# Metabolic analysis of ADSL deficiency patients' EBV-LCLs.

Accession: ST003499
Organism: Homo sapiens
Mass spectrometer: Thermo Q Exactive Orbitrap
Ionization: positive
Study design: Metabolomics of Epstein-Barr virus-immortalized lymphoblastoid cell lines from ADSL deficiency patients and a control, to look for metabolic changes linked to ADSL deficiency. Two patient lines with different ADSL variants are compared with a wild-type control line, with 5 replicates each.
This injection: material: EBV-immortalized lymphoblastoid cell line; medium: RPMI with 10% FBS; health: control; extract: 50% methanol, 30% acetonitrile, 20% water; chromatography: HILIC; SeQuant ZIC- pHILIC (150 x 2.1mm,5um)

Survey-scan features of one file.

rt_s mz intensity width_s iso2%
809 262.907 5.8e5 106 -
810 162.113 1.1e5 86 -
811 98.984 3.5e5 8 -
811 152.047 2.5e5 400 -
811 216.123 1.3e5 185 -
811 310.009 8.9e4 8 -
813 831.089 2.5e5 15 -
813 103.087 2.4e5 18 -
813 155.081 1.0e5 121 -
814 714.725 3.1e5 17 -
814 382.866 2.1e5 96 -
814 622.071 1.7e5 6 -
814 267.159 9.1e4 10 -
814 208.128 8.5e4 23 -
815 217.118 1.1e5 337 -
815 177.087 8.6e4 72 -
817 98.984 3.5e5 10 -
817 204.148 8.7e4 9 -
818 156.077 2.1e5 64 -
818 606.084 1.2e5 8 -
820 779.519 1.8e5 22 -
820 779.702 1.6e5 23 -
822 165.132 1.5e5 15 -
822 275.258 1.0e5 81 -
822 404.848 9.0e4 20 -
823 399.145 1.6e5 52 -
823 212.109 1.2e5 15 -
823 212.078 8.7e4 15 -
824 444.032 3.1e5 20 -
824 714.810 2.8e5 25 -
824 205.155 1.5e5 13 -
824 617.948 1.3e5 22 -
824 306.871 1.2e5 111 -
824 182.081 9.4e4 134 -
825 547.972 9.5e4 17 -
827 177.102 9.8e5 28 -
827 261.121 5.1e5 146 -
827 98.984 3.4e5 8 -
828 502.003 8.2e5 22 -
828 714.641 2.3e5 13 -
828 779.428 1.5e5 47 -
828 779.336 1.2e5 9 -
828 192.123 1.0e5 24 -
829 484.976 3.2e5 20 -
829 151.097 3.1e5 405 -
829 779.791 1.2e5 18 -
831 178.107 9.5e4 69 -
832 714.559 3.3e5 16 -
832 506.959 1.8e5 20 -
832 388.190 1.6e5 23 -
832 237.170 8.7e4 143 -
833 98.984 4.3e5 5 -
833 214.647 2.2e5 9 -
834 161.129 1.9e5 14 -
836 193.095 1.7e5 50 -
836 715.060 1.1e5 22 -
836 445.165 1.0e5 68 -
837 110.060 1.4e5 220 -
837 250.038 1.2e5 9 -
837 236.149 1.0e5 119 -
837 779.884 1.0e5 10 -
837 424.102 9.2e4 5 -
837 226.180 8.6e4 14 -
838 202.180 2.4e5 405 -
838 714.474 1.6e5 27 -
838 191.082 1.1e5 13 -
839 198.124 1.3e5 170 -
839 149.100 1.2e5 326 -
839 228.084 1.0e5 132 -
842 98.984 3.4e5 8 -
842 284.889 1.8e5 109 -
842 217.950 1.5e5 161 -
842 220.925 9.7e4 104 -
843 164.930 6.5e5 212 -
843 714.892 2.6e5 15 -
843 111.067 1.7e5 271 -
843 857.368 9.6e4 9 -
845 185.129 6.0e5 15 -
846 298.187 3.2e5 14 -
846 360.047 1.3e5 280 -
847 216.067 4.0e5 274 -
848 357.250 4.8e5 14 -
848 185.630 1.6e5 12 -
848 598.068 1.4e5 9 -
848 712.648 1.0e5 19 -
848 244.079 9.7e4 42 -
850 275.104 2.1e5 69 -
851 179.128 2.0e5 21 -
851 212.106 1.9e5 28 -
854 405.200 2.3e5 142 -
854 711.933 1.7e5 14 -
858 139.050 1.6e5 12 -
861 243.158 2.1e5 13 -
861 483.992 1.5e5 41 -
861 714.642 1.2e5 17 -
861 210.170 1.1e5 188 -
863 98.984 3.6e5 27 -
863 172.097 2.2e5 399 -
864 239.089 1.2e5 119 -
864 831.255 1.0e5 10 -
